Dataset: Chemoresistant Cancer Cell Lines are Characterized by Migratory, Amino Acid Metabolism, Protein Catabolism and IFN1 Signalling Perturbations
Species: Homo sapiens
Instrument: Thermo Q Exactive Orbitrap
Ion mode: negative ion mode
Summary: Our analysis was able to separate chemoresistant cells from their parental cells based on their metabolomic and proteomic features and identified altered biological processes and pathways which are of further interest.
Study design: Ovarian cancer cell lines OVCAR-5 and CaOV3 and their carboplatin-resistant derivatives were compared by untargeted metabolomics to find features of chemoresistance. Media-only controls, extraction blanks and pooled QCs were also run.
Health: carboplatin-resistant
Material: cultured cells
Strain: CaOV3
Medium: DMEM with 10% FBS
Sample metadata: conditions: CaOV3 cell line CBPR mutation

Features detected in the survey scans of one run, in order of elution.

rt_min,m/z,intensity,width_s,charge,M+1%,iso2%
4.40,820.5687,3.9e6,46,-,-,-
4.40,846.5840,3.3e6,23,-,-,-
4.40,451.3285,3.0e6,11,-,-,-
4.40,494.5912,2.0e6,8,-,-,-
4.41,490.5947,2.7e6,14,-,-,-
4.41,156.0664,2.6e6,8,-,-,-
4.41,387.6928,1.9e6,6,-,-,-
4.41,231.1231,1.6e6,7,-,-,-
4.41,298.7601,1.4e6,6,-,-,-
4.43,383.6972,4.1e6,7,-,-,-
4.43,187.1339,8.9e5,5,-,-,-
4.44,513.3277,3.2e6,13,-,-,-
4.44,385.6948,3.0e6,9,-,-,-
4.44,792.5375,2.7e6,30,1,42,-
4.44,171.1022,1.1e6,6,-,-,-
4.44,141.0919,1.1e6,5,-,-,-
4.44,146.0537,1.1e6,277,-,-,-
4.44,257.2045,8.8e5,4,-,-,-
4.46,381.6984,2.1e6,8,-,-,-
4.46,585.2027,2.0e6,8,-,-,-
4.46,474.6273,1.7e6,8,-,-,-
4.46,472.6293,1.7e6,5,-,-,-
4.46,255.1130,1.6e6,5,-,-,-
4.46,118.8972,1.5e6,6,-,-,-
4.46,844.5675,1.1e6,4,-,-,-
4.46,129.0717,1.1e6,6,-,-,-
4.46,476.6249,9.0e5,5,-,-,-
4.47,508.1198,2.1e6,6,-,-,-
4.47,821.5722,2.1e6,23,-,-,-
4.47,107.9339,1.9e6,12,-,-,-
4.47,847.5877,1.3e6,32,-,-,-
4.47,193.0517,1.0e6,4,-,-,-
4.47,159.1024,7.3e5,5,-,-,-
4.49,182.0455,4.2e6,5,-,-,-
4.49,372.1561,3.0e6,5,1,21,-
4.49,392.6972,2.4e6,5,-,-,-
4.49,231.5889,2.2e6,4,-,-,-
4.49,279.0801,1.9e6,4,-,-,-
4.49,199.1702,1.6e6,8,-,-,-
4.49,101.0605,1.5e6,4,-,-,-
